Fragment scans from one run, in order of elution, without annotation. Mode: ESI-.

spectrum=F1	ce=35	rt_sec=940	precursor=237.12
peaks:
216.49:1.00
152.44:0.30
176.47:0.19
237.49:0.18
196.42:0.17
170.38:0.16
192.34:0.12
172.36:0.11
132.23:0.11
188.42:0.07
156.36:0.06
177.20:0.05
221.76:0.05
//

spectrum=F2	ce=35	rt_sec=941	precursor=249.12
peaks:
228.36:1.00
220.60:0.44
204.42:0.34
180.46:0.31
208.35:0.29
112.28:0.26
179.04:0.25
160.38:0.20
164.24:0.20
187.95:0.19
192.56:0.16
189.27:0.14
142.25:0.12
162.58:0.12
191.35:0.12
200.54:0.11
176.31:0.09
//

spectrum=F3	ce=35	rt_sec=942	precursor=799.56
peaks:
799.39:1.00
511.36:0.04
505.53:0.03
377.06:0.02
549.36:0.02
779.64:0.02
358.17:0.02
367.29:0.02
438.15:0.02
719.64:0.02
390.07:0.02
400.54:0.01
563.92:0.01
339.42:0.01
578.46:0.01
487.47:0.01
//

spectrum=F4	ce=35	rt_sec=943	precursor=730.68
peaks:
491.85:1.00
730.66:0.77
402.57:0.74
670.75:0.59
254.73:0.56
418.43:0.45
610.68:0.41
473.84:0.34
506.64:0.33
496.47:0.33
546.55:0.30
482.64:0.29
254.28:0.28
366.38:0.28
710.53:0.27
486.44:0.26
650.71:0.25
508.58:0.24
526.56:0.23
324.63:0.22
548.51:0.18
630.59:0.17
466.34:0.15
322.63:0.15
378.62:0.15
604.80:0.15
664.20:0.15
458.43:0.14
//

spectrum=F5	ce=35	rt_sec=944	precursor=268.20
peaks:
268.24:1.00
247.50:0.77
174.69:0.65
221.68:0.48
172.32:0.44
199.46:0.35
207.43:0.31
227.18:0.31
200.50:0.29
187.49:0.25
208.95:0.17
161.10:0.08
223.22:0.08
179.19:0.06
//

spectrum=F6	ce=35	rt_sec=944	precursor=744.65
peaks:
254.46:1.00
280.63:0.88
744.57:0.57
281.30:0.43
479.78:0.43
298.20:0.27
520.64:0.27
282.76:0.25
381.67:0.23
459.60:0.23
308.52:0.21
550.32:0.19
596.72:0.18
310.20:0.16
378.48:0.16
458.31:0.16
505.85:0.16
600.63:0.16
644.65:0.16
348.64:0.13
580.68:0.13
664.76:0.13
374.40:0.12
528.41:0.12
656.64:0.12
476.16:0.10
724.71:0.10
444.29:0.09
//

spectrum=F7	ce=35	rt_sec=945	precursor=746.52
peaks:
254.70:1.00
282.49:0.60
746.49:0.52
516.42:0.41
542.37:0.31
662.70:0.31
562.51:0.28
435.74:0.22
446.47:0.21
582.50:0.21
644.95:0.19
310.68:0.17
453.19:0.17
626.47:0.17
510.55:0.16
494.31:0.14
507.72:0.14
366.53:0.12
399.45:0.12
422.49:0.12
408.39:0.10
423.31:0.10
478.75:0.10
481.74:0.10
491.30:0.10
564.55:0.10
280.66:0.09
298.40:0.09
//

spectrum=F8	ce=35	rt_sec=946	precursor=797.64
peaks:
797.36:1.00
303.63:0.06
491.40:0.04
306.62:0.03
737.67:0.03
423.12:0.03
167.38:0.03
633.51:0.03
503.47:0.02
561.50:0.02
637.80:0.02
675.84:0.02
529.67:0.02
677.76:0.02
337.44:0.02
462.39:0.02
531.68:0.02
321.31:0.01
425.69:0.01
459.67:0.01
458.37:0.01
573.60:0.01
302.33:0.01
372.45:0.01
493.56:0.01
496.47:0.01
757.89:0.01
361.01:0.01
//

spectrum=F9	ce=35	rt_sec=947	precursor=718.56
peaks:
254.67:1.00
718.26:0.73
404.31:0.18
479.76:0.12
432.36:0.11
526.29:0.11
538.50:0.11
494.46:0.10
390.58:0.09
678.64:0.09
562.47:0.08
658.71:0.07
402.73:0.07
456.42:0.07
454.62:0.06
558.47:0.06
618.58:0.06
698.58:0.06
434.50:0.05
474.45:0.05
514.42:0.05
551.40:0.05
330.53:0.05
378.34:0.05
530.66:0.05
578.46:0.05
354.52:0.04
414.53:0.04
//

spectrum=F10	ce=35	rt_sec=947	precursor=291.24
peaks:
186.37:1.00
262.57:0.91
270.42:0.54
206.44:0.28
230.38:0.28
250.48:0.28
226.15:0.19
166.35:0.13
204.35:0.12
180.32:0.09
246.62:0.08
202.03:0.07
110.30:0.07
116.27:0.06
158.40:0.06
167.03:0.06
178.25:0.05
244.67:0.05
//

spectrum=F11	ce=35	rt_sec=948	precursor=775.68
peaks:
715.17:1.00
755.64:0.25
695.60:0.15
775.72:0.12
445.89:0.11
591.87:0.10
377.28:0.09
404.42:0.08
611.41:0.08
479.65:0.08
489.46:0.08
717.72:0.08
462.24:0.07
635.54:0.07
310.65:0.06
346.59:0.06
401.49:0.06
472.28:0.06
511.68:0.06
615.67:0.06
463.58:0.06
575.44:0.06
280.87:0.05
655.92:0.05
543.46:0.05
475.61:0.04
//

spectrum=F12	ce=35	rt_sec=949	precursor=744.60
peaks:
280.55:1.00
254.60:0.76
282.69:0.74
744.33:0.41
479.78:0.28
644.71:0.24
724.32:0.23
624.54:0.15
360.48:0.14
434.52:0.10
441.55:0.10
550.47:0.10
340.35:0.10
414.45:0.10
362.37:0.09
505.86:0.09
558.56:0.09
488.54:0.08
538.56:0.07
540.51:0.06
328.45:0.05
456.60:0.05
478.38:0.05
706.73:0.05
300.52:0.04
454.58:0.04
476.54:0.04
578.54:0.04
//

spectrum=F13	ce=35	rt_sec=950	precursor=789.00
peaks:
562.61:1.00
788.83:0.86
604.58:0.69
768.46:0.69
538.80:0.41
320.38:0.39
390.39:0.35
338.36:0.27
464.41:0.27
608.54:0.27
474.62:0.25
644.71:0.25
440.64:0.24
444.40:0.24
452.50:0.24
516.60:0.24
576.70:0.24
620.64:0.24
648.60:0.24
442.22:0.22
462.43:0.22
482.54:0.22
506.66:0.22
640.48:0.22
684.71:0.22
434.28:0.20
544.46:0.20
728.66:0.18
//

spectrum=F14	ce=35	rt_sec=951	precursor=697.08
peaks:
676.80:1.00
616.55:0.76
656.57:0.55
472.54:0.52
396.38:0.48
510.45:0.48
408.41:0.45
340.42:0.44
356.51:0.44
446.41:0.43
452.41:0.43
492.42:0.43
552.49:0.40
576.48:0.37
358.34:0.34
426.46:0.32
320.43:0.31
354.37:0.30
648.68:0.30
348.48:0.29
469.08:0.29
508.59:0.29
530.53:0.29
442.32:0.28
512.63:0.28
636.63:0.28
390.44:0.27
468.52:0.26
//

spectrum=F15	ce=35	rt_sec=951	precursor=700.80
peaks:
700.65:1.00
280.71:0.51
476.45:0.47
600.51:0.36
620.77:0.34
435.79:0.33
496.52:0.31
554.68:0.28
432.44:0.28
660.56:0.27
680.66:0.25
472.57:0.24
516.69:0.23
334.34:0.22
520.47:0.21
456.38:0.21
580.71:0.20
640.67:0.20
384.36:0.16
417.75:0.15
412.42:0.14
364.61:0.13
474.46:0.12
536.72:0.12
352.32:0.11
406.36:0.11
430.24:0.11
402.28:0.11
//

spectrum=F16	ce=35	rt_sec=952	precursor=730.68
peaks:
254.72:1.00
730.61:0.78
491.79:0.71
402.54:0.33
426.58:0.23
690.61:0.22
630.58:0.21
398.54:0.21
404.56:0.21
280.63:0.20
524.67:0.20
670.73:0.20
430.56:0.19
484.34:0.17
488.64:0.17
474.45:0.16
526.46:0.16
460.46:0.15
710.57:0.15
486.47:0.14
570.58:0.14
610.45:0.14
356.57:0.14
438.46:0.13
370.60:0.13
508.55:0.13
411.10:0.12
528.65:0.12
//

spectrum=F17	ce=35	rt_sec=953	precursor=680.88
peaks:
680.74:1.00
600.56:0.69
620.65:0.63
660.57:0.37
516.49:0.33
536.63:0.33
580.57:0.31
640.58:0.29
450.35:0.28
540.60:0.25
560.62:0.24
388.36:0.22
332.15:0.21
416.34:0.21
436.33:0.21
414.53:0.18
476.57:0.18
534.50:0.18
446.40:0.17
454.50:0.17
360.36:0.16
428.24:0.16
370.47:0.16
394.60:0.15
382.47:0.14
358.42:0.14
300.76:0.13
464.74:0.13
//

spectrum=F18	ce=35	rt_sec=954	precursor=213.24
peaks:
197.49:1.00
192.40:0.68
168.39:0.40
172.68:0.35
213.47:0.34
210.66:0.26
152.27:0.21
198.12:0.20
150.35:0.19
136.19:0.16
138.36:0.15
194.64:0.15
144.36:0.14
153.25:0.14
115.24:0.08
123.91:0.06
//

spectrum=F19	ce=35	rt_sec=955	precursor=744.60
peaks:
280.66:1.00
744.69:0.40
254.74:0.36
744.23:0.36
308.88:0.21
461.88:0.21
302.59:0.19
604.57:0.18
418.23:0.14
282.16:0.13
408.48:0.12
584.64:0.12
724.86:0.12
479.83:0.11
412.40:0.10
538.39:0.10
644.85:0.10
664.50:0.10
376.27:0.09
430.35:0.09
384.58:0.08
496.54:0.08
518.59:0.08
532.56:0.08
380.19:0.07
432.53:0.07
434.40:0.07
454.41:0.07
//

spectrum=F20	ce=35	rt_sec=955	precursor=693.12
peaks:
400.32:1.00
428.40:0.96
468.33:0.85
672.65:0.83
548.53:0.81
466.63:0.60
338.41:0.58
402.49:0.58
440.40:0.57
448.36:0.57
460.53:0.57
572.56:0.53
546.48:0.49
318.48:0.45
450.38:0.42
478.77:0.42
526.52:0.42
592.60:0.42
374.47:0.40
425.76:0.40
632.58:0.40
586.52:0.38
382.37:0.36
444.40:0.36
652.79:0.36
496.23:0.34
612.82:0.34
312.45:0.32
//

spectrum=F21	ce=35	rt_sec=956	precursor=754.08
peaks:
453.81:1.00
307.23:0.77
693.71:0.75
733.55:0.69
613.58:0.65
303.91:0.52
361.50:0.50
449.40:0.50
593.52:0.50
417.38:0.46
308.52:0.38
365.40:0.38
525.52:0.35
368.52:0.33
345.60:0.31
360.54:0.31
735.80:0.31
713.58:0.29
407.29:0.27
480.71:0.27
337.42:0.25
403.41:0.25
435.36:0.25
529.53:0.25
567.72:0.25
629.67:0.25
696.12:0.25
346.14:0.23
//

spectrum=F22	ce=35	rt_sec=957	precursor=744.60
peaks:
280.70:1.00
254.49:0.28
282.57:0.26
281.59:0.20
504.56:0.19
505.67:0.19
744.69:0.14
479.86:0.10
252.43:0.08
335.14:0.08
388.61:0.08
409.50:0.08
676.80:0.08
704.40:0.08
724.72:0.08
362.11:0.07
498.34:0.07
478.42:0.06
328.32:0.06
471.78:0.06
538.59:0.06
664.46:0.06
318.53:0.05
428.34:0.05
500.43:0.05
316.51:0.04
564.67:0.04
580.49:0.04
//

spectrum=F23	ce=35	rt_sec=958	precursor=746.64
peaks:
254.66:1.00
746.51:0.97
282.58:0.63
522.61:0.47
482.48:0.41
726.79:0.39
481.31:0.37
454.29:0.35
602.62:0.35
706.68:0.33
562.42:0.30
502.64:0.28
432.40:0.26
702.60:0.26
322.19:0.22
408.56:0.22
514.08:0.22
600.48:0.22
316.31:0.20
542.52:0.20
586.50:0.19
646.65:0.18
686.55:0.17
366.63:0.16
415.29:0.15
434.70:0.15
344.61:0.14
476.15:0.14
//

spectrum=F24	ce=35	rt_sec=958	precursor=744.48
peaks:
280.72:1.00
254.61:0.48
744.20:0.45
744.70:0.34
282.59:0.26
543.65:0.19
556.95:0.14
684.57:0.14
412.36:0.13
479.90:0.12
478.41:0.11
487.44:0.11
516.58:0.10
370.75:0.09
450.38:0.09
454.47:0.09
461.70:0.09
309.36:0.08
364.56:0.08
479.52:0.08
505.73:0.08
695.76:0.08
624.53:0.07
480.42:0.06
440.36:0.05
514.46:0.05
//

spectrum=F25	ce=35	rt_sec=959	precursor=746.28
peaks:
254.59:1.00
645.71:0.54
282.73:0.52
746.49:0.52
507.73:0.51
480.47:0.33
383.88:0.27
551.88:0.27
460.44:0.24
335.59:0.18
391.44:0.18
412.42:0.18
482.29:0.16
515.62:0.16
489.72:0.13
659.64:0.13
404.40:0.12
481.48:0.12
514.56:0.12
665.85:0.12
700.32:0.12
726.45:0.12
517.37:0.10
371.39:0.09
405.48:0.09
449.45:0.09
552.42:0.09
578.53:0.09
//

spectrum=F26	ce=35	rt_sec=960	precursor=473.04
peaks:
472.70:1.00
328.43:0.19
412.34:0.10
452.43:0.09
432.42:0.09
392.46:0.09
348.46:0.08
372.48:0.06
346.39:0.05
366.45:0.05
368.38:0.04
308.39:0.04
324.42:0.03
326.49:0.03
384.43:0.03
304.33:0.03
444.67:0.03
298.24:0.02
306.44:0.02
352.38:0.02
316.32:0.02
334.45:0.02
332.01:0.02
344.49:0.02
364.57:0.02
434.09:0.02
386.37:0.01
336.47:0.01
//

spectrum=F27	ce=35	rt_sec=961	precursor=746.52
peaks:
746.66:1.00
254.66:0.91
282.63:0.83
496.33:0.60
280.68:0.49
746.21:0.47
500.54:0.42
626.65:0.42
666.57:0.41
524.28:0.37
726.74:0.36
558.56:0.35
520.68:0.33
433.80:0.30
507.84:0.30
538.53:0.30
606.52:0.28
446.40:0.26
382.68:0.22
562.49:0.22
398.36:0.21
706.60:0.21
324.31:0.20
344.49:0.20
484.89:0.20
255.60:0.17
426.40:0.17
442.32:0.17
//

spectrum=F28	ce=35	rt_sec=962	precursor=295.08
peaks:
254.32:1.00
274.33:0.70
234.33:0.45
246.45:0.45
210.29:0.40
244.16:0.31
266.33:0.29
226.30:0.27
230.39:0.24
158.18:0.23
206.45:0.23
216.13:0.21
214.44:0.18
136.28:0.16
188.70:0.16
124.20:0.14
174.27:0.12
248.28:0.12
170.29:0.11
224.29:0.11
196.21:0.09
250.23:0.09
194.25:0.05
//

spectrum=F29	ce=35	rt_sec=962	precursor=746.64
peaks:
254.57:1.00
282.56:0.90
508.00:0.80
746.40:0.80
542.46:0.63
380.36:0.58
498.65:0.44
306.29:0.41
354.48:0.41
364.56:0.41
600.30:0.41
422.56:0.39
456.60:0.36
564.72:0.36
338.34:0.31
418.95:0.31
340.42:0.29
418.32:0.27
522.47:0.27
578.46:0.25
482.33:0.24
626.74:0.24
255.33:0.20
360.58:0.20
386.25:0.20
390.05:0.20
582.46:0.19
316.34:0.17
//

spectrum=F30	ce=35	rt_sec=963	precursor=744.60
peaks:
280.70:1.00
744.23:0.62
254.52:0.61
542.63:0.30
308.74:0.29
604.65:0.23
334.24:0.19
596.33:0.17
322.56:0.11
366.41:0.11
424.37:0.11
636.48:0.11
640.63:0.11
281.38:0.10
506.16:0.10
598.51:0.09
704.67:0.09
396.73:0.08
479.85:0.08
320.33:0.07
442.45:0.07
684.67:0.07
284.35:0.06
406.63:0.06
430.38:0.06
451.33:0.06
496.48:0.05
578.48:0.05
//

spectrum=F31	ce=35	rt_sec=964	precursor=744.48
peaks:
280.61:1.00
744.41:0.37
282.52:0.31
254.63:0.28
330.42:0.17
557.40:0.12
479.71:0.08
514.80:0.08
600.56:0.08
664.79:0.08
460.35:0.07
310.35:0.06
384.82:0.06
466.44:0.06
724.58:0.06
412.51:0.05
418.31:0.05
480.62:0.05
540.51:0.05
407.40:0.04
434.28:0.04
492.51:0.04
//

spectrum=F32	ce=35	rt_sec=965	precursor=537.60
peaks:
537.59:1.00
437.51:0.65
517.53:0.63
323.31:0.56
413.52:0.53
457.38:0.53
353.32:0.37
373.43:0.37
311.54:0.34
383.42:0.34
433.41:0.34
490.81:0.34
299.52:0.31
492.42:0.31
497.47:0.31
369.57:0.28
506.90:0.28
434.67:0.22
449.39:0.22
321.32:0.21
377.28:0.21
431.49:0.21
345.48:0.18
346.37:0.18
360.48:0.18
347.69:0.16
417.37:0.16
476.36:0.16
//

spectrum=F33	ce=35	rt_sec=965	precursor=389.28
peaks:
328.41:1.00
348.37:0.69
368.39:0.49
282.42:0.41
304.46:0.25
240.36:0.23
310.07:0.18
342.51:0.18
280.18:0.17
308.29:0.17
302.44:0.15
264.49:0.14
180.35:0.14
283.31:0.12
196.20:0.11
244.45:0.11
224.22:0.10
320.51:0.10
300.20:0.10
300.54:0.10
198.34:0.09
340.57:0.09
344.64:0.08
288.44:0.07
369.72:0.07
260.26:0.06
330.42:0.06
297.12:0.06
//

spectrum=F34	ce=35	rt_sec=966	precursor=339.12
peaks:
318.44:1.00
298.31:0.92
278.48:0.39
162.48:0.36
220.57:0.20
232.37:0.19
235.64:0.14
234.34:0.14
254.39:0.14
163.07:0.12
194.59:0.11
258.34:0.10
250.45:0.10
212.43:0.10
270.24:0.09
320.66:0.09
299.21:0.08
238.43:0.07
235.22:0.07
274.58:0.06
310.31:0.06
300.39:0.06
186.23:0.05
226.29:0.05
//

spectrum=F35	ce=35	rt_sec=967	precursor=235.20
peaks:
214.30:1.00
190.55:0.42
194.38:0.39
170.39:0.33
206.33:0.21
166.40:0.18
175.20:0.16
235.42:0.14
150.54:0.14
148.56:0.08
194.94:0.08
188.57:0.07
146.37:0.07
152.97:0.07
174.35:0.07
178.40:0.06
216.40:0.06
136.44:0.05
//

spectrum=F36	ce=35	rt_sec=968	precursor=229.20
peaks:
208.41:1.00
188.27:0.59
180.22:0.53
144.27:0.34
166.53:0.34
164.34:0.33
140.14:0.27
184.37:0.26
168.23:0.25
104.34:0.21
178.56:0.18
160.74:0.17
189.02:0.17
200.53:0.14
124.56:0.13
148.48:0.12
180.99:0.09
210.62:0.08
152.16:0.07
108.05:0.05
145.11:0.05
179.21:0.05
//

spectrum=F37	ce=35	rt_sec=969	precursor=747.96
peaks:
747.59:1.00
419.58:0.45
563.49:0.42
687.83:0.42
299.55:0.34
347.30:0.34
455.68:0.34
607.77:0.32
727.73:0.32
483.43:0.31
385.56:0.29
687.18:0.27
707.82:0.26
376.41:0.24
523.53:0.23
493.45:0.22
667.75:0.22
499.50:0.21
363.58:0.19
598.44:0.19
647.60:0.18
477.54:0.17
394.34:0.16
415.54:0.16
461.54:0.16
623.48:0.16
302.23:0.15
527.59:0.15
//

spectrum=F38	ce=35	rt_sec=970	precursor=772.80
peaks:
526.44:1.00
280.59:0.84
520.31:0.73
308.75:0.72
568.58:0.64
332.39:0.44
459.26:0.44
532.41:0.42
600.63:0.42
648.58:0.39
304.20:0.38
338.50:0.38
652.64:0.38
772.87:0.38
282.30:0.34
460.54:0.34
484.54:0.34
426.48:0.33
461.73:0.31
430.62:0.28
472.38:0.28
522.51:0.28
438.50:0.25
476.73:0.25
606.59:0.25
632.61:0.25
466.12:0.23
582.56:0.22
//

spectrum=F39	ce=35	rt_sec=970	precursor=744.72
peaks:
280.73:1.00
254.75:0.52
308.41:0.42
479.73:0.38
744.59:0.37
346.56:0.36
530.69:0.31
576.51:0.31
560.71:0.24
580.60:0.22
724.58:0.22
376.20:0.18
478.45:0.17
458.42:0.16
584.38:0.16
505.82:0.15
600.72:0.15
282.62:0.14
452.26:0.14
684.57:0.14
562.44:0.12
306.52:0.11
472.33:0.11
314.51:0.10
310.20:0.10
364.20:0.10
372.63:0.10
496.32:0.10
//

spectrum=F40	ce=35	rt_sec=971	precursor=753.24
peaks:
374.35:1.00
498.66:1.00
518.41:1.00
568.92:1.00
548.46:0.90
334.54:0.85
712.70:0.85
466.50:0.80
302.48:0.70
384.38:0.70
452.60:0.70
528.45:0.70
692.68:0.70
370.49:0.60
538.53:0.55
468.77:0.50
476.59:0.50
492.38:0.50
424.37:0.45
508.56:0.45
523.46:0.45
342.39:0.40
454.56:0.40
488.57:0.35
524.43:0.35
495.53:0.30
568.56:0.30
612.67:0.30
//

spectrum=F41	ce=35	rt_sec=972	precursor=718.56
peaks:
254.60:1.00
718.55:0.69
454.41:0.22
658.62:0.18
514.55:0.17
598.66:0.15
558.52:0.14
698.71:0.13
340.36:0.12
422.54:0.11
528.43:0.09
462.06:0.09
534.49:0.08
479.75:0.08
486.42:0.08
572.54:0.08
344.31:0.08
378.60:0.08
464.56:0.08
509.64:0.08
590.88:0.08
326.29:0.07
638.58:0.07
492.49:0.07
414.48:0.06
478.32:0.06
304.65:0.06
446.50:0.06
//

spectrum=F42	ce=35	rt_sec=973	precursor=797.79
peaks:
797.40:1.00
471.23:0.07
389.68:0.06
516.41:0.05
507.67:0.05
529.13:0.03
634.33:0.03
739.82:0.03
557.55:0.03
359.37:0.03
466.62:0.03
493.20:0.03
591.41:0.03
717.72:0.03
472.40:0.02
311.71:0.02
747.34:0.02
494.26:0.02
511.61:0.02
545.61:0.02
633.53:0.02
416.19:0.02
617.55:0.02
303.51:0.01
461.55:0.01
757.59:0.01
385.53:0.01
421.30:0.01
//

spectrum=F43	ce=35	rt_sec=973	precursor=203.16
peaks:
182.32:1.00
116.43:0.44
154.51:0.42
183.21:0.38
142.20:0.25
184.35:0.22
112.32:0.11
162.13:0.11
126.46:0.09
174.69:0.08
203.32:0.08
158.62:0.06
//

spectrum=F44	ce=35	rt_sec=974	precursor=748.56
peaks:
748.67:1.00
688.44:0.89
461.75:0.58
432.34:0.48
728.66:0.43
504.44:0.40
392.34:0.37
648.61:0.34
511.64:0.31
708.60:0.31
316.57:0.30
302.70:0.29
542.50:0.29
564.53:0.28
582.72:0.28
424.44:0.28
410.43:0.24
452.53:0.24
584.50:0.24
390.37:0.23
604.63:0.23
514.38:0.23
534.72:0.21
548.45:0.21
668.49:0.21
438.35:0.21
522.49:0.20
578.53:0.20
//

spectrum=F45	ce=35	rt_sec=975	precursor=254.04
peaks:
233.53:1.00
213.44:0.96
207.39:0.90
209.52:0.52
168.30:0.42
166.68:0.36
183.33:0.32
191.33:0.32
190.27:0.30
185.26:0.28
165.46:0.24
149.19:0.16
236.49:0.16
117.61:0.12
130.29:0.12
192.17:0.12
254.24:0.10
203.88:0.08
205.34:0.08
225.24:0.08
//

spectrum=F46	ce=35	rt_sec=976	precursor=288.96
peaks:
248.35:1.00
268.31:0.53
228.38:0.39
204.38:0.29
200.78:0.28
134.22:0.24
242.69:0.19
152.39:0.14
158.28:0.13
164.51:0.13
184.45:0.13
182.35:0.10
220.31:0.09
180.42:0.08
174.46:0.06
208.27:0.06
242.24:0.06
//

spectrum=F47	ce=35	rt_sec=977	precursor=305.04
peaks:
244.41:1.00
220.31:0.81
264.37:0.62
198.30:0.54
284.41:0.47
156.15:0.42
154.41:0.37
216.43:0.37
198.69:0.34
256.31:0.22
240.59:0.22
180.29:0.18
197.51:0.15
202.56:0.15
200.50:0.14
160.43:0.13
224.56:0.13
258.24:0.11
203.92:0.08
174.14:0.07
258.84:0.07
194.09:0.05
//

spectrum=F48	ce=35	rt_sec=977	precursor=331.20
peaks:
310.53:1.00
290.26:0.29
210.49:0.17
270.26:0.17
244.33:0.15
226.55:0.14
214.18:0.12
206.55:0.11
104.11:0.10
246.35:0.10
194.88:0.09
302.46:0.09
204.42:0.07
284.42:0.07
154.92:0.06
193.20:0.06
222.55:0.06
224.39:0.06
282.30:0.06
158.50:0.05
215.95:0.05
238.61:0.05
262.56:0.05
266.64:0.05
//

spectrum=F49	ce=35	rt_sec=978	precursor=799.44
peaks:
799.41:1.00
456.47:0.05
400.52:0.05
739.44:0.05
418.32:0.04
448.76:0.04
574.54:0.03
570.50:0.03
778.70:0.03
486.42:0.03
479.64:0.02
549.72:0.02
779.87:0.02
463.48:0.02
506.60:0.02
571.60:0.02
322.32:0.02
405.48:0.02
411.56:0.02
480.26:0.02
759.79:0.02
401.93:0.01
398.29:0.01
464.20:0.01
603.65:0.01
698.47:0.01
355.20:0.01
679.61:0.01
//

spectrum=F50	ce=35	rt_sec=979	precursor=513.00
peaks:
368.49:1.00
452.38:0.95
472.46:0.91
492.39:0.89
328.42:0.83
348.49:0.69
346.44:0.64
340.45:0.58
364.50:0.54
388.42:0.49
432.48:0.42
308.36:0.39
412.48:0.39
384.42:0.30
408.48:0.29
326.40:0.28
320.51:0.27
372.46:0.26
392.39:0.26
302.44:0.25
352.53:0.25
428.29:0.25
344.36:0.21
426.54:0.18
300.30:0.17
330.12:0.17
386.42:0.17
406.51:0.16
//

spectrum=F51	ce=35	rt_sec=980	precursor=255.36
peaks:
234.55:1.00
194.41:0.71
214.46:0.56
255.34:0.55
212.90:0.52
166.34:0.39
210.52:0.38
170.47:0.26
142.34:0.24
211.34:0.17
151.57:0.14
235.57:0.14
146.49:0.11
190.23:0.10
206.27:0.10
192.51:0.09
140.11:0.08
162.33:0.08
195.17:0.08
148.18:0.04
171.14:0.04
//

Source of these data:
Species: Mus musculus
Mass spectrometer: ABI Sciex 5500 QTrap
Genotype: Gpx4 knockout
Material: embryonic eye lens
Time: embryonic day 18.5
Method: EMS with IDA, negative mode, C18
Sample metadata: chromatography: Reversed phase; Thermo Accucore C18 (100 x 4.6mm, 2um); sample source: Eye lens tissue
Title: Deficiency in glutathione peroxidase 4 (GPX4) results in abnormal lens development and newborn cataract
